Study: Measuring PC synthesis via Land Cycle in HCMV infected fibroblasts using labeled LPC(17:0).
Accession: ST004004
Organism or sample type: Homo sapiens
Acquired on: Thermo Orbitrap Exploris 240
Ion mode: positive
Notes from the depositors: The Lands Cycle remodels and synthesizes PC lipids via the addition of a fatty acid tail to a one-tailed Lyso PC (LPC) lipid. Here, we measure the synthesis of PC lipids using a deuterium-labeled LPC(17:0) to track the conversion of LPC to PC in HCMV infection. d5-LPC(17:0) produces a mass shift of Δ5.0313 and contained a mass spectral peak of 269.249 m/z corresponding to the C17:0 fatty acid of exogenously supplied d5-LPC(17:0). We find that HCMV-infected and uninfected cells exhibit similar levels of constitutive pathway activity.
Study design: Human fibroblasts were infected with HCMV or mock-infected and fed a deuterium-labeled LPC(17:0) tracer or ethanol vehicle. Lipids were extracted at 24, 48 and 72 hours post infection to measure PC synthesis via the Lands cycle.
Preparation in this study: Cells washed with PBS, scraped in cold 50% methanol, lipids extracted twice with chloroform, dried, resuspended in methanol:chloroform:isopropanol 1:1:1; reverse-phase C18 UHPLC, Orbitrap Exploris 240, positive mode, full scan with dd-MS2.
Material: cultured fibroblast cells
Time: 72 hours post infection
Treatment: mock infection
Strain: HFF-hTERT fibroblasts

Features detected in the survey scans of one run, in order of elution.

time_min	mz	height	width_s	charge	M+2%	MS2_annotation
5.68	685.416	2.0e7	4	1	10
5.68	702.442	2.0e6	4	1	15
5.68	312.326	1.2e6	5	1	-
5.68	707.397	1.0e6	4	1	-
5.68	486.432	1.0e6	7	1	-
5.68	771.574	9.2e5	6	1	-
5.68	429.276	8.2e5	8	1	-
5.74	402.322	1.1e6	4	1	-
5.78	401.342	1.3e6	5	1	4
5.81	748.549	1.1e6	11	1	-
5.91	478.389	2.5e6	11	1	5
5.91	450.358	1.3e6	9	1	6
5.92	391.284	2.4e7	6	1	3
5.92	492.405	1.1e7	10	1	6
5.92	413.266	7.0e6	6	1	4
5.92	803.543	9.6e5	4	1	16
5.92	1169.714	6.5e5	4	1	24
5.93	279.159	1.5e6	6	1	-
5.95	371.316	1.0e6	7	1	-
6.00	1153.720	4.0e6	4	1	23
6.00	1175.702	2.4e6	4	1	24
6.00	750.565	6.5e5	13	1	11
6.01	312.326	1.7e6	5	1	-
6.05	650.475	8.5e5	6	1	9
6.06	409.329	7.3e5	4	1	-
6.08	360.324	1.2e6	4	1	-
6.09	338.342	1.3e7	6	1	3	C22H44NO+
6.09	776.580	2.0e6	8	1	12
6.09	439.462	8.7e5	4	1	4
6.13	558.473	8.9e6	6	1	7
6.13	397.331	3.9e6	7	1	4
6.13	563.428	3.0e6	6	1	6
6.14	642.567	5.2e6	6	1	10
6.14	369.300	1.7e6	8	-	-
6.14	628.551	1.0e6	6	1	9
6.14	774.564	6.5e5	25	1	-
6.14	600.520	6.5e5	6	1	10
6.15	676.491	4.8e6	8	1	9
6.16	769.499	6.8e5	6	1	12
6.22	1227.757	8.7e5	4	1	25
6.22	1249.739	8.2e5	4	1	28
6.26	419.316	1.5e6	18	1	5
6.26	520.436	1.0e6	15	1	-
6.26	838.559	1.0e6	6	1	-	C46H81NO10P+
6.27	702.507	9.5e6	8	1	-
6.27	804.611	1.0e6	6	1	16
6.34	857.515	1.9e6	6	1	-	C43H79O13P [M+Na]+
6.34	697.526	1.1e6	6	1	8	C37H75N2NaO6P+
6.35	675.544	9.4e6	6	1	11	C37H75N2O6P [M+H]+
6.35	852.560	2.4e6	6	1	15	C43H83NO13P+
6.35	575.503	1.4e6	6	1	11
6.35	835.533	8.8e5	7	1	20	C43H79O13P [M+H]+
6.37	690.507	2.5e6	9	1	11	PC 29:1, C37H72NO8P [M+H]+
6.37	762.624	2.0e6	5	1	15
6.37	502.410	1.0e6	14	1	-
6.37	876.559	8.0e5	6	1	-
6.38	1024.678	5.7e6	4	1	20
6.38	1046.660	3.7e6	4	1	20
6.38	586.504	1.1e6	13	1	7	C34H68NO6+
6.39	748.549	9.9e5	8	1	-
6.41	678.507	2.5e7	7	1	10	PC 28:0, C36H72NO8P [M+H]+
6.41	700.489	1.2e6	7	1	-	PC 28:0, C36H72NO8P [M+Na]+
6.45	701.559	5.1e6	6	1	10	C39H77N2O6P [M+H]+
6.45	902.575	2.4e6	5	1	18
6.45	907.531	1.5e6	5	1	19	C47H81O13P [M+Na]+
6.45	340.357	8.2e5	5	1	-
6.45	885.549	6.7e5	5	1	17	C47H81O13P [M+H]+
6.47	625.519	6.8e5	5	1	9	C41H69O4+
6.49	716.522	3.2e6	11	1	-	C39H74NO8P [M+H]+
6.49	339.289	1.0e6	6	1	-
6.49	734.497	1.0e6	13	1	-	PS 32:1, C38H72NO10P [M+H]+
6.50	728.523	5.7e6	13	-	-	PC 32:3, C40H74NO8P [M+H]+
6.50	677.559	3.8e6	6	-	-
6.50	792.575	1.8e6	6	1	13
6.50	797.530	1.7e6	6	1	12	C42H79NaO10P+
6.50	775.547	9.6e5	6	1	15
6.53	1026.693	8.1e5	4	1	18
6.53	684.457	6.9e5	5	1	-
6.54	704.522	1.2e8	6	1	10	C38H75NO8P+
6.54	689.559	6.2e6	5	1	11
6.54	726.504	5.1e6	7	1	-	C38H74NNaO8P+
6.54	719.569	3.1e6	5	1	11
6.54	729.526	2.8e6	13	-	-
6.54	662.476	2.3e6	5	1	7
6.54	778.538	1.5e6	9	1	-
6.54	801.552	1.4e6	4	1	15
6.54	885.646	8.4e5	3	1	18
6.54	802.595	6.7e5	9	-	-	C44H85NO9P+
6.55	862.625	2.0e6	4	1	17	Hex2Cer 34:1;O2, C46H87NO13 [M+H]+
6.55	884.607	1.5e6	4	1	12
6.55	536.504	1.1e6	7	1	-
6.55	794.492	9.1e5	7	1	-
6.55	760.512	7.3e5	18	-	-	PS 34:2, C40H74NO10P [M+H]+
6.55	711.541	6.3e5	5	1	-
6.62	692.522	1.4e7	6	1	10
6.62	753.523	3.1e6	10	-	-
6.62	854.575	1.9e6	6	1	16
6.62	429.373	1.7e6	4	1	-	C29H49O2+
6.62	878.575	1.7e6	6	1	-	C45H85NO13P+
6.62	577.519	1.4e6	5	1	-	C37H69O4+
6.62	883.531	1.1e6	6	1	-	C45H81O13P [M+Na]+
6.62	837.548	1.0e6	4	1	-	C43H81O13P [M+H]+
6.62	861.548	8.9e5	4	1	-
6.62	601.519	8.1e5	5	1	-
6.63	688.491	7.2e6	6	1	10
6.63	710.473	2.3e6	6	1	-
6.63	859.530	1.6e6	6	1	-	C43H81O13P [M+Na]+
6.64	754.539	4.3e6	11	-	-
6.65	752.520	6.7e6	9	-	-	C40H76NO8P [M+Na]+
6.65	820.508	1.0e6	9	1	19
6.66	730.538	1.4e8	10	1	11
6.68	755.542	2.2e6	11	-	-
6.68	750.564	1.0e6	6	1	-
6.70	721.585	8.7e5	6	1	-
6.71	462.147	6.8e6	4	1	23
6.71	429.089	5.1e6	4	1	19
6.71	885.546	3.1e6	5	1	-
6.71	445.120	3.0e6	4	1	20
6.71	359.028	1.8e6	4	1	20
6.71	907.529	6.7e5	6	1	-
6.72	880.591	5.2e6	5	1	18
6.72	603.535	2.6e6	6	1	10	C39H71O4+
6.72	863.564	2.3e6	4	1	10	C45H83O13P [M+H]+
6.73	804.554	3.2e6	6	1	-
6.73	762.504	2.3e6	5	1	17
6.73	742.538	2.2e6	11	1	-
6.73	740.520	2.1e6	9	-	-
6.73	537.535	1.9e6	4	1	-	C34H69N2O2+
6.73	691.575	1.6e6	4	1	-
6.74	676.491	9.7e5	4	1	-	C36H71NO8P+
6.74	664.527	9.1e5	5	1	-	C36H75NO7P+
6.75	703.575	3.1e8	6	1	11
6.75	718.538	6.0e7	7	1	11
6.75	764.640	5.0e6	6	1	11
6.75	531.408	2.5e6	4	1	-	C30H59O5S+
6.75	729.571	1.9e6	6	-	-
6.75	928.591	1.2e6	5	1	-
6.75	632.529	9.3e5	4	1	-
6.75	1235.799	6.8e5	5	1	31
6.76	725.557	1.9e7	6	1	10
6.76	887.564	1.6e6	9	1	-
6.76	741.525	1.2e6	9	-	-
6.76	793.543	1.2e6	6	1	20
6.77	760.488	7.6e5	8	1	-	C41H72NNaO8P+
6.78	904.591	6.2e6	9	1	-
6.78	909.546	2.8e6	9	1	-
6.78	776.580	2.3e6	7	1	16
6.78	627.534	1.6e6	9	1	-	C41H71O4+
6.78	532.447	7.1e5	9	-	-
6.78	726.058	6.8e5	4	-	-
6.79	738.507	3.8e6	7	1	-	PE 36:5, C41H72NO8P [M+H]+
6.79	714.506	2.0e6	8	-	-	PE 34:3, C39H72NO8P [M+H]+
6.81	700.572	1.7e6	4	1	-	HexCer 34:1;O2, C40H77NO8 [M+H]+
6.81	722.553	1.5e6	4	1	-
6.83	756.554	3.2e7	16	1	-	PC 34:3, C42H78NO8P [M+H]+
6.83	530.441	8.5e6	10	1	-
6.83	369.300	4.9e6	10	1	-	C22H41O4+
6.83	778.536	1.3e6	17	-	-	PC 36:6, C44H76NO8P [M+H]+
6.83	892.591	1.0e6	4	1	-
6.83	715.510	8.9e5	9	-	-
6.84	780.554	1.1e7	13	1	-
6.84	615.538	3.5e6	7	1	-
6.84	763.532	2.4e6	12	-	-
6.84	1261.814	7.9e5	6	1	41
6.85	535.397	1.8e6	8	1	-
6.86	664.492	9.9e5	4	1	-	C35H71NO8P+
6.86	930.607	9.5e5	5	1	-
6.87	706.538	2.2e8	6	1	11	PC 30:0, C38H76NO8P [M+H]+
6.87	744.553	2.9e7	9	1	11
6.87	728.520	9.2e6	7	1	-
6.87	614.535	7.0e6	8	-	-
6.87	762.528	5.1e6	12	-	-	PS 34:1, C40H76NO10P [M+H]+
6.87	768.554	2.0e6	11	1	-
6.87	702.507	1.8e6	6	-	-	C38H73NO8P+
6.87	600.520	1.6e6	7	1	-
6.87	796.507	1.1e6	7	1	-
6.87	572.488	9.3e5	8	1	-
6.87	690.543	6.4e5	7	-	-
6.88	784.510	2.0e6	11	1	-	C40H76NNaO10P+
6.88	766.535	1.6e6	12	-	-	C41H78NNaO8P+
6.88	736.586	1.3e6	6	1	14
6.89	810.526	1.1e6	11	1	-
6.90	729.591	3.4e6	6	1	-	C41H82N2O6P+
6.92	788.544	3.3e6	20	1	-	PS 36:2, C42H78NO10P [M+H]+
6.92	492.477	2.2e6	4	1	-	Cer 32:1;O2, C32H63NO3 [M+H-H2O]+
6.92	779.539	8.2e5	14	-	-
6.92	510.488	7.4e5	4	-	-
6.93	727.573	5.1e6	6	1	-
6.93	836.543	1.8e6	28	1	17	PS 40:6, C46H78NO10P [M+H]+
6.94	741.054	8.0e5	6	2	-
6.94	742.028	6.3e5	4	-	-
6.96	705.590	6.3e7	6	1	10	C39H82N2O6P+
6.96	736.565	2.1e6	9	-	-
6.96	628.551	1.0e6	9	-	-
6.96	1437.136	8.9e5	4	-	-
6.96	1439.086	7.4e5	4	-	-
6.97	591.460	1.8e6	7	1	-
6.98	751.528	7.0e5	4	-	-
6.99	732.553	7.1e8	9	1	11
6.99	754.535	2.6e7	7	1	-
6.99	690.507	2.0e7	6	1	10
6.99	586.504	1.2e7	6	1	10	C34H64O6 [M+NH4]+
6.99	670.598	7.2e6	7	1	16
6.99	1464.099	4.1e6	4	1	42
6.99	712.488	3.8e6	6	1	-
6.99	397.331	3.4e6	7	1	-	C24H45O4+
6.99	425.362	3.0e6	6	1	-	C26H49O4+
6.99	755.038	2.6e6	7	1	-
6.99	743.545	1.8e6	7	2	-
6.99	656.583	1.4e6	4	-	-
6.99	770.508	1.3e6	7	1	-
6.99	1422.055	1.3e6	4	1	-
6.99	549.487	7.1e5	6	-	-
6.99	1444.036	7.0e5	4	1	-
7.00	822.524	2.6e6	8	1	-
7.00	718.595	2.2e6	6	-	-
7.00	794.570	1.5e6	12	-	-	C45H81NO8P+
7.03	717.590	4.5e6	6	-	-	C40H81N2O6P [M+H]+
7.03	795.573	7.9e5	8	-	-
7.05	770.569	4.6e6	16	1	-
7.05	911.562	3.3e6	4	1	21	C47H85NaO13P+
7.05	768.045	7.6e5	3	-	-
7.06	629.550	5.8e6	4	1	9
7.06	1490.116	1.9e6	4	1	-
7.06	865.579	1.7e6	4	1	-	C45H85O13P [M+H]+
7.06	240.269	1.3e6	4	-	-
7.06	887.562	1.1e6	5	1	-	C45H85O13P [M+Na]+
7.06	1448.069	7.3e5	7	1	-
7.07	906.606	1.4e7	4	1	19
7.07	889.580	4.4e6	4	1	13
7.07	882.606	4.0e6	4	1	15
7.07	518.493	2.0e6	4	1	-	C34H64NO2+
7.07	605.550	1.9e6	4	1	-	C39H73O4+
7.08	1466.910	1.2e6	7	1	55
7.08	1483.935	9.5e5	4	1	-
7.08	1488.891	7.5e5	7	1	46
7.11	758.569	4.9e8	8	1	13
7.11	716.522	6.5e7	6	1	12	C39H75NO8P+
7.11	720.554	6.0e7	7	1	12
7.11	764.522	1.5e7	4	1	-
7.11	806.569	1.2e7	7	1	-
7.11	738.504	4.9e6	6	1	-	C39H74NO8P [M+Na]+
7.11	1237.814	2.6e6	5	1	35
7.11	575.503	1.5e6	6	-	-
7.11	1474.085	1.4e6	6	1	-
7.11	369.352	1.3e6	3	1	-
7.11	786.503	1.1e6	4	1	-
7.11	1432.038	9.9e5	6	-	-
7.11	512.503	7.6e5	4	-	-
7.11	678.506	6.9e5	5	-	-
7.11	1259.796	6.6e5	4	-	-
7.11	777.547	6.5e5	9	-	-
7.12	436.269	9.6e5	16	-	-
7.13	484.269	6.9e5	8	-	-
7.14	435.326	4.5e7	4	1	5
7.14	782.569	4.3e7	7	1	-
7.14	740.522	2.1e7	4	1	-
7.14	722.512	6.7e6	4	1	13
7.14	932.623	1.0e6	8	1	-
7.14	257.267	8.6e5	5	-	-
7.14	805.554	7.1e5	14	-	-
7.14	1517.135	6.6e5	7	-	-
7.15	1263.830	1.4e7	3	1	34
7.15	780.551	1.0e7	12	1	-	C42H80NO8P [M+Na]+
7.15	814.559	3.3e6	11	1	-
7.15	690.543	1.8e6	8	1	-
7.15	536.503	1.6e6	5	-	-	Cer 34:2;O2, C34H65NO3 [M+H]+
7.15	762.502	1.3e6	5	1	-
7.15	838.559	1.3e6	12	1	-
7.15	776.544	1.2e6	8	-	-	PS 35:1, C41H78NO10P [M+H]+
7.15	537.507	9.4e5	4	-	-
7.15	1499.088	7.8e5	4	-	-
7.15	744.494	6.5e5	6	1	-
7.16	1285.812	2.7e6	4	1	36
7.16	1280.859	1.0e6	2	1	-
7.16	524.503	6.7e5	3	-	-
7.17	804.551	1.3e6	7	-	-
7.17	506.493	1.1e6	4	1	-	C33H65NO3 [M+H-H2O]+
7.18	920.621	8.2e5	6	1	-	PI 39:3, C48H87O13P [M+NH4]+
7.18	913.577	7.9e5	5	-	-
7.21	832.585	6.8e6	8	1	-	PC 40:7, C48H82NO8P [M+H]+
7.21	790.536	6.3e6	5	1	15
7.21	704.522	4.5e6	6	1	-
7.21	692.559	3.5e6	9	1	9
7.21	719.606	1.4e6	7	1	-	C40H83N2O6P [M+H]+
7.21	812.518	7.8e5	4	1	-
7.22	909.625	9.5e5	8	1	-
7.25	746.569	1.0e8	8	1	12
7.25	830.567	1.5e6	8	1	-
7.25	698.512	6.9e5	6	1	-
7.26	808.585	3.5e7	10	1	-
7.26	766.538	2.1e7	6	1	25	C43H77NO8P+
7.26	788.519	4.0e6	4	1	-
7.26	753.588	1.0e6	7	1	-	C41H83N2O6P [M+Na]+
7.27	731.606	1.8e7	6	1	11	C41H84N2O6P+
7.27	536.165	4.9e6	4	1	33
7.28	503.107	8.4e5	4	1	-
7.30	784.585	8.7e7	9	1	-
7.30	790.559	1.9e7	11	1	-
7.30	742.538	7.9e6	8	1	-
7.30	812.542	4.9e6	11	1	-
7.30	674.512	3.1e6	7	1	10
7.30	834.525	1.1e6	10	1	-
7.30	696.494	7.1e5	7	-	-
7.32	752.520	1.1e6	6	1	-
7.33	772.585	5.6e7	8	1	12
7.33	730.538	7.0e6	6	1	-	C40H77NO8P+
7.33	716.559	6.1e6	6	1	-
7.33	796.585	5.7e6	7	1	-	C45H83NO8P+
7.33	792.562	3.2e6	10	1	71
7.33	1106.756	1.0e6	4	-	-
7.33	840.575	9.4e5	10	-	-
7.33	778.537	8.1e5	5	-	-
7.33	759.222	7.7e5	19	-	-
7.34	1251.831	7.3e5	4	1	-
7.35	734.569	3.1e8	7	1	11
7.35	756.551	1.1e7	6	1	-
7.35	834.600	6.4e6	10	1	-	PC 40:6, C48H84NO8P [M+H]+
7.35	692.523	2.9e6	4	1	14
7.35	794.626	2.8e6	6	1	16
7.35	1468.133	8.1e5	3	1	-
7.35	579.402	6.6e5	4	1	-
7.36	558.473	2.1e7	6	1	8
7.36	642.567	1.6e7	6	1	9
7.36	397.331	1.2e7	6	1	4	C24H45O4+
7.36	718.574	1.1e7	9	1	12
7.36	369.300	5.3e6	7	1	-	C22H41O4+
7.36	628.551	3.1e6	6	1	11
7.36	600.519	1.9e6	7	1	-
7.36	757.620	1.0e6	9	-	-	C43H86N2O6P+
7.36	824.540	8.6e5	7	1	-
7.37	748.528	1.2e7	6	1	-
7.37	563.428	3.6e6	6	1	7
7.38	770.509	2.9e6	5	1	-
7.41	704.558	1.1e6	6	-	-
7.42	724.527	2.6e7	5	1	11
7.42	746.510	3.7e6	4	1	-	C41H74NNaO7P+
7.42	733.621	3.7e6	5	-	-	C41H85N2O6P [M+H]+
7.42	560.501	2.9e6	4	1	-
7.42	766.575	2.1e6	9	-	-
7.42	721.645	1.6e6	7	1	-
7.42	742.574	1.6e6	7	1	-
7.42	502.498	1.1e6	4	-	-
7.42	1507.089	8.0e5	6	1	-
7.43	520.509	2.6e7	4	1	8	C34H66NO2+
7.43	538.519	9.6e6	5	1	9	Cer 34:1;O2, C34H67NO3 [M+H]+
7.43	1484.106	2.9e6	4	1	42
7.43	639.640	1.9e6	5	1	-
7.43	700.528	1.8e6	10	1	-	C39H74NO7P [M+H]+
7.43	816.574	1.4e6	14	1	-
7.43	1494.146	1.4e6	5	1	65
7.43	564.516	8.3e5	4	1	-
7.43	820.641	8.1e5	4	-	-
7.43	823.604	7.6e5	10	-	-
7.44	772.078	1.7e6	7	-	-
7.44	706.573	1.5e6	8	1	-
7.44	1544.159	1.0e6	5	-	-
7.45	1520.162	1.1e7	4	1	43
7.45	1320.079	1.5e6	4	1	-
7.45	1442.059	1.3e6	3	1	-
7.45	767.578	1.2e6	7	-	-
7.45	1506.087	9.5e5	3	-	-
7.45	1468.926	8.2e5	5	-	-
7.46	718.538	5.8e7	5	1	11	C39H77NO8P+
7.46	1478.115	5.2e6	4	1	49
7.46	577.519	1.9e6	5	1	-
7.46	1500.097	1.9e6	5	1	71
7.46	819.659	1.2e6	3	-	-
7.46	1132.772	1.1e6	5	1	-
7.46	1458.054	1.1e6	4	1	-
7.47	760.585	9.8e8	7	1	12	C42H82NO8P [M+H]+
7.47	782.567	2.5e7	8	1	-	C42H82NNaO8P+
7.47	774.543	7.3e6	4	1	18	C45H77NO7P+
7.47	740.520	5.9e6	5	1	-
7.47	744.590	5.7e6	8	1	14
7.47	763.626	3.1e6	4	1	-
7.47	1436.068	2.2e6	4	1	-
7.47	822.601	1.5e6	9	-	-	C47H85NO8P+
7.47	798.540	1.5e6	7	1	-
7.47	804.622	1.1e6	6	-	-
7.47	1151.867	7.7e5	6	-	-
7.48	748.585	1.5e7	12	-	-
7.48	663.454	8.4e6	6	1	12
7.48	768.589	3.2e6	7	1	-
7.48	680.480	2.7e6	4	1	-
7.48	764.572	2.3e6	7	1	-
7.48	792.590	2.1e6	11	1	-
7.48	783.068	1.9e6	6	-	-
7.48	771.575	1.8e6	6	-	-
7.48	850.554	1.5e6	6	1	-
7.48	783.637	8.5e5	8	-	-
7.48	1485.950	8.5e5	2	-	-
7.48	712.528	8.4e5	5	-	-
7.48	1141.832	7.2e5	4	-	-
7.48	1469.929	7.1e5	6	-	-
7.49	796.524	8.0e5	6	-	-
7.51	749.588	7.4e6	12	1	-
7.51	1510.121	1.2e6	4	1	-
7.52	750.543	1.8e7	4	1	13	C43H77NO7P+
7.52	1359.849	3.0e6	4	1	46
